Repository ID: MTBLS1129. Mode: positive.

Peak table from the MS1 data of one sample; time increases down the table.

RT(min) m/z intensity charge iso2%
6.38 227.127 4.2e3 - -
6.38 377.208 3.8e3 - -
6.38 214.918 2.6e4 - -
6.38 428.334 2.5e4 1 -
6.38 384.306 1.1e4 - -
6.38 110.008 1.1e4 1 18
6.38 128.019 5.8e3 - -
6.38 231.907 3.9e3 - -
6.38 151.034 3.8e3 - -
6.39 142.976 2.2e4 - -
6.39 317.209 1.8e4 1 -
6.39 167.011 9.5e3 - -
6.39 255.945 8.1e3 - -
6.39 185.115 5.0e3 - -
6.39 272.936 4.8e3 - -
6.39 198.939 4.2e3 - -
6.39 232.927 4.0e3 - -
6.39 229.142 3.8e3 - -
6.39 84.960 2.2e4 - -
6.39 143.996 1.2e4 - -
6.39 327.250 4.1e3 1 -
6.40 184.003 8.2e3 - -
6.40 303.230 6.1e3 1 -
6.40 530.322 5.8e3 - -
6.40 337.272 4.5e3 1 -
6.40 185.111 4.4e3 - -
6.40 439.306 3.7e3 - -
6.40 327.245 4.1e3 1 -
6.41 134.117 4.0e3 - -
6.42 73.531 3.9e3 - -
6.43 470.384 1.9e4 - -
6.43 284.330 1.4e4 1 -
6.43 572.371 6.1e3 - -
6.43 586.238 5.3e3 - -
6.43 279.096 1.2e4 - -
6.43 316.228 5.0e3 - -
6.43 475.416 4.2e3 - -
6.43 287.610 4.2e3 - -
6.43 587.159 3.8e3 - -
6.44 498.230 2.0e4 - -
6.44 536.229 1.1e4 1 40
6.44 278.604 1.1e4 - -
6.44 301.607 9.9e3 2 -
6.44 581.251 6.0e3 - -
6.44 564.260 4.0e3 - -
6.44 500.777 3.8e3 - -
6.44 366.172 3.6e3 2 -
6.44 251.642 2.6e4 2 -
6.44 629.312 2.4e4 1 -
6.44 459.244 2.4e4 - -
6.44 457.201 2.0e4 1 -
6.44 308.294 1.9e4 1 -
6.44 539.278 1.4e4 2 -
6.44 491.296 1.1e4 - -
6.44 481.930 1.0e4 - -
6.44 518.758 1.0e4 - -
6.44 252.142 9.4e3 - -
6.44 531.291 8.0e3 2 -
6.44 644.263 6.2e3 - -
6.44 331.129 5.6e3 - -
6.44 252.643 5.6e3 - -
6.44 502.518 5.1e3 - -
6.44 510.768 4.3e3 2 -
6.44 645.281 4.2e3 - -
6.44 612.319 4.0e3 - -
6.45 322.631 2.0e4 2 -
6.45 544.757 1.1e4 - -
6.45 959.602 1.1e4 1 -
6.45 778.925 7.7e3 2 -
6.45 419.253 5.0e3 - -
6.45 331.624 4.3e3 - -
6.45 261.626 3.7e3 - -
6.45 512.317 1.7e4 2 -
6.45 623.297 1.5e4 1 -
6.45 372.346 8.7e3 1 -
6.45 314.642 7.5e3 2 -
6.45 489.772 4.7e3 - -
6.45 508.751 4.5e3 - -
6.45 331.617 4.2e3 - -
6.45 791.964 3.8e3 2 -
6.46 528.361 1.1e4 - -
6.46 757.921 9.7e3 2 -
6.46 426.566 8.5e3 - -
6.46 422.299 5.4e3 - -
6.46 282.164 5.2e3 - -
6.46 529.291 4.1e3 2 -
6.46 497.249 1.5e4 2 -
6.46 917.591 9.3e3 1 -
6.46 590.328 8.6e3 - -
6.46 470.287 8.2e3 2 -
6.46 552.319 6.9e3 2 -
6.46 805.002 5.0e3 2 -
6.46 939.565 5.0e3 1 -
6.46 288.642 4.9e3 - -
6.46 758.919 3.8e3 - -
6.47 524.157 2.4e4 - -
6.47 533.840 1.1e4 2 -
6.47 801.999 1.1e4 2 -
6.47 533.344 9.4e3 - -
6.47 500.805 8.9e3 - -
6.47 373.872 7.3e3 3 -
6.47 280.959 5.6e3 - -
6.47 550.318 5.1e3 2 -
6.47 738.945 4.2e3 2 -
6.47 625.454 2.5e4 1 -
6.47 184.072 1.9e4 - -
6.47 477.779 1.1e4 - -
6.47 526.887 1.0e4 - -
6.47 282.652 9.5e3 - -
6.47 759.967 7.0e3 - -
6.47 271.650 6.7e3 - -
6.47 240.099 6.4e3 - -
6.47 290.637 6.2e3 - -
6.47 290.159 6.0e3 - -
6.47 715.900 4.4e3 1 -
6.47 836.499 4.4e3 2 -
6.47 159.946 3.8e3 - -
6.48 491.310 3.1e4 2 -
6.48 420.286 2.9e4 1 -
6.48 284.296 2.6e4 1 -
6.48 717.941 2.4e4 2 -
6.48 364.259 1.7e4 1 -
6.48 875.586 1.6e4 1 13
6.48 736.916 1.4e4 2 -
6.48 239.636 1.3e4 - -
6.48 230.638 1.2e4 2 -
6.48 518.773 1.1e4 - -
6.48 508.285 1.1e4 2 -
6.48 770.960 8.3e3 2 -
6.48 728.932 7.4e3 2 -
6.48 981.610 7.3e3 - -
6.48 870.489 7.1e3 1 -
6.48 510.785 6.6e3 2 -
6.48 509.285 6.4e3 2 -
6.48 521.825 6.4e3 - -
6.48 694.889 6.1e3 2 -
6.48 998.086 5.4e3 - -
6.48 345.167 4.6e3 - -
6.48 499.530 4.6e3 - -
6.48 956.057 4.4e3 - -
6.48 441.047 4.1e3 - -
6.48 852.478 3.8e3 - -
6.48 417.235 2.2e4 1 -
6.48 474.227 1.9e4 - -
6.48 479.298 1.6e4 2 -
6.48 482.583 1.5e4 - -
6.48 251.149 1.1e4 - -
6.48 494.218 1.1e4 1 42
6.48 247.630 9.0e3 - -
6.48 449.784 7.6e3 - -
6.48 897.555 6.9e3 1 28
6.48 460.500 6.8e3 - -
6.48 468.255 5.5e3 2 -
6.48 415.192 4.8e3 - -
6.48 709.958 3.9e3 2 -
6.48 931.499 3.7e3 1 54
6.49 456.219 2.8e4 - -
6.49 476.746 1.0e4 - -
6.49 451.212 7.7e3 - -
6.49 507.283 7.0e3 - -
6.49 240.622 4.0e3 - -
6.49 506.277 1.3e4 - -
6.49 257.601 1.1e4 - -
6.49 544.229 4.0e3 - -
6.50 480.741 1.3e4 - -
6.50 530.323 1.3e4 1 -
6.50 539.239 8.6e3 1 -
6.50 564.298 1.2e4 1 -
6.50 459.244 4.7e3 - -
6.51 321.210 2.3e4 - -
6.51 198.940 1.4e4 - -
6.51 231.908 1.0e4 - -
6.51 151.034 8.3e3 - -
6.51 576.170 3.8e3 - -
6.52 562.242 7.9e3 - -
6.52 301.621 6.2e3 - -
6.52 594.350 2.6e4 1 11
6.52 625.390 7.3e3 - -
6.52 548.373 7.0e3 1 -
6.52 421.232 3.6e3 - -
6.53 518.257 1.7e4 1 -
6.53 305.662 1.4e4 2 -
6.53 300.991 9.2e3 1 15
6.53 363.319 6.5e3 - -
6.53 298.349 5.7e3 1 -
6.53 428.335 5.3e3 - -
6.53 472.360 4.5e3 1 -
6.54 414.357 6.9e3 - -
6.54 125.081 4.4e3 - -
6.55 406.274 1.7e4 1 -
6.55 468.308 8.5e3 1 -
6.55 274.656 6.0e3 - -
6.55 407.276 3.8e3 - -
6.55 399.177 1.1e4 1 13
6.55 533.387 1.0e4 - -
6.55 383.406 8.4e3 - -
6.55 259.153 5.2e3 - -
6.55 546.279 4.0e3 - -
6.55 538.343 3.7e3 - -
6.56 361.234 2.1e4 - -
6.56 319.136 6.6e3 2 -
6.56 301.140 5.4e3 - -
6.56 281.659 4.8e3 - -
6.56 563.297 4.2e3 - -
6.56 445.329 4.2e3 - -
6.56 371.098 3.8e3 1 -
6.56 411.094 1.7e4 1 19
6.56 581.306 1.2e4 1 -
6.56 272.936 4.3e3 - -
6.56 342.335 3.6e3 - -
6.57 637.264 9.1e3 1 -
6.57 239.966 5.3e3 - -
6.58 452.372 1.2e4 1 -
6.58 326.380 6.2e3 1 -
6.59 326.375 6.0e3 - -
6.60 512.306 5.6e3 2 -
6.61 243.644 1.3e4 2 -
6.61 443.246 1.1e4 - -
6.61 565.254 8.5e3 - -
6.61 441.211 8.2e3 1 -
6.61 310.309 6.6e3 1 -
6.61 824.533 3.9e3 1 -
6.61 502.763 3.8e3 - -
6.62 483.288 1.9e4 2 -
6.62 292.300 1.7e4 1 -
6.62 464.817 1.4e4 1 -
6.62 243.647 1.3e4 - -
6.62 270.609 9.9e3 2 -
6.62 520.232 7.3e3 1 62
6.62 965.568 4.2e3 - -
6.62 703.578 4.0e3 - -
6.62 414.357 1.8e4 1 -
6.62 482.233 1.5e4 - -
6.62 440.406 1.1e4 - -
6.62 965.558 4.6e3 1 -
6.62 808.581 3.9e3 1 -
6.63 528.340 2.0e4 1 -
6.63 441.205 9.5e3 1 -
6.63 505.318 4.7e3 2 -
6.63 273.667 2.7e4 2 -
6.63 279.092 1.1e4 - -
6.63 525.312 6.5e3 1 -
6.63 592.330 4.1e3 - -
6.63 301.077 3.8e3 - -
6.64 272.659 1.7e4 2 -
6.64 234.040 3.8e3 - -
6.64 632.323 5.6e3 - -
6.65 285.674 4.1e3 2 -
6.65 450.294 1.3e4 1 -
6.65 253.633 1.2e4 2 -
6.65 490.287 1.0e4 1 -
6.65 368.351 6.6e3 - -
6.65 463.212 5.2e3 - -
6.66 143.996 1.1e4 - -
6.66 736.481 8.2e3 1 -
6.68 594.305 7.2e3 1 -
6.68 125.084 5.9e3 - -
6.68 510.585 4.7e3 - -
6.68 316.630 4.0e3 - -
6.69 692.455 7.9e3 1 -
6.69 360.361 6.7e3 - -
6.70 349.293 1.4e4 - -
6.70 239.969 5.4e3 - -
6.70 150.100 4.1e3 - -
6.70 399.767 4.0e3 - -
6.70 722.498 4.0e3 1 -
6.71 371.275 3.1e4 1 3
6.71 350.325 2.2e4 1 -
6.71 151.096 8.4e3 - -
6.71 343.223 7.3e3 1 -
6.71 345.195 5.0e3 1 -
6.71 389.221 4.4e3 1 -
6.71 722.505 3.9e3 1 25
6.71 394.350 3.8e3 - -
6.72 678.478 6.0e3 1 -
6.72 128.019 6.0e3 - -
6.73 251.632 1.6e4 - -
6.73 228.233 1.4e4 - -
6.73 245.635 8.3e3 - -
6.73 648.431 7.0e3 1 -
6.74 506.357 1.1e4 1 -
6.74 474.292 6.6e3 1 -
6.74 272.933 4.5e3 - -
6.74 426.356 6.8e3 - -
6.74 490.260 4.1e3 1 -
6.74 447.216 3.7e3 - -
6.75 142.977 2.0e4 - -
6.75 634.451 7.8e3 1 -
6.75 239.966 5.9e3 - -
6.75 383.204 4.5e3 - -
6.76 184.002 7.8e3 - -
6.76 261.127 4.0e3 - -
6.76 590.426 8.7e3 1 -
6.76 604.407 6.4e3 1 -
6.77 494.322 2.1e4 1 -
6.78 115.963 8.8e3 - -
6.78 255.945 7.6e3 - -
6.79 167.012 9.3e3 - -
6.79 546.399 8.0e3 1 -
6.79 677.335 4.6e3 1 -
6.79 437.197 4.0e3 - -
6.79 677.341 4.4e3 1 -
6.79 151.035 4.1e3 - -
6.80 110.008 1.2e4 - -
6.80 394.268 1.0e4 - -
6.80 287.662 9.3e3 2 -
6.80 558.351 4.2e3 - -
6.80 502.372 6.0e3 1 -
6.80 560.378 5.2e3 1 -
6.81 507.327 4.6e3 - -
6.82 229.139 5.2e3 - -
6.83 472.398 5.0e3 1 -
6.83 463.302 4.9e3 - -
6.83 360.361 2.0e4 1 -
6.83 375.250 6.2e3 1 -
6.83 134.117 4.9e3 - -
6.84 419.276 6.0e3 - -
6.84 516.354 5.0e3 - -
6.84 73.532 4.2e3 - -
6.84 361.370 4.1e3 - -
6.85 245.635 1.3e4 2 -
6.85 428.584 2.8e4 1 -
6.85 474.293 1.5e4 1 -
6.85 490.262 7.6e3 1 -
6.85 447.218 6.6e3 1 -
6.86 450.355 1.3e4 1 -
6.86 574.387 7.6e3 1 -
6.86 496.376 6.9e3 - -
6.86 665.471 5.3e3 - -
6.86 346.270 1.1e4 1 -
6.86 324.289 1.0e4 1 -
6.86 722.517 4.4e3 1 27
6.86 313.273 3.9e3 - -
6.87 494.359 1.3e4 1 -
6.87 496.370 6.9e3 - -
6.88 504.306 2.6e4 - -
6.88 520.272 1.2e4 1 -
6.88 477.227 9.7e3 - -
6.89 260.638 2.4e4 2 -
6.89 330.244 4.4e3 - -
6.90 354.286 3.8e3 - -
6.90 546.353 2.8e4 1 -
6.90 608.322 6.3e3 1 -
6.90 490.332 4.8e3 - -
6.90 450.290 4.7e3 - -
6.91 104.106 2.7e4 1 -
6.91 281.662 2.6e4 2 -
6.92 272.933 3.7e3 - -
6.93 312.360 9.3e3 1 -
6.93 443.250 7.1e3 - -
6.93 337.104 4.4e3 - -
6.93 149.082 4.2e3 - -
6.93 437.197 3.9e3 - -
6.94 182.961 3.7e3 - -
6.94 400.377 8.4e3 1 -
6.94 627.532 6.5e3 - -
6.94 261.130 4.8e3 - -
6.94 614.365 4.2e3 - -
6.95 225.911 1.0e4 - -
6.95 577.520 4.4e3 - -
6.96 478.327 1.4e4 1 -
6.96 297.238 4.4e3 - -
6.97 309.203 1.3e4 1 -
6.97 185.114 7.1e3 - -
6.97 399.769 5.3e3 1 -
6.97 413.268 5.1e3 - -
6.97 229.139 4.4e3 - -
6.98 574.389 3.8e3 - -
6.98 480.404 1.6e4 1 -
7.00 285.241 9.6e3 1 -
7.00 441.190 9.0e3 1 -
7.00 387.204 4.3e3 - -
7.00 425.426 6.5e3 - -
7.01 198.940 1.3e4 - -
7.01 101.949 1.1e4 - -
7.02 566.278 2.6e4 1 6
7.02 725.555 2.0e4 1 -
7.02 780.548 1.4e4 1 -
7.02 572.368 1.2e4 - -
7.02 448.288 1.2e4 - -
7.02 550.386 1.1e4 1 -
7.02 754.533 8.3e3 1 52
7.02 806.564 8.3e3 - -
7.02 302.615 7.5e3 - -
7.02 832.578 7.0e3 1 -
7.02 727.568 6.8e3 - -
7.02 399.216 6.4e3 - -
7.02 867.543 5.9e3 - -
7.02 403.232 5.4e3 - -
7.02 529.758 4.8e3 1 -
7.02 329.158 4.0e3 - -
7.02 605.247 3.8e3 - -
7.02 269.643 2.9e4 - -
7.02 421.271 2.3e4 1 -
7.02 808.583 2.0e4 1 -
7.02 261.650 1.5e4 - -
7.02 512.282 9.1e3 2 -
7.02 583.266 7.5e3 1 -
7.02 588.256 7.2e3 - -
7.02 279.612 5.8e3 - -
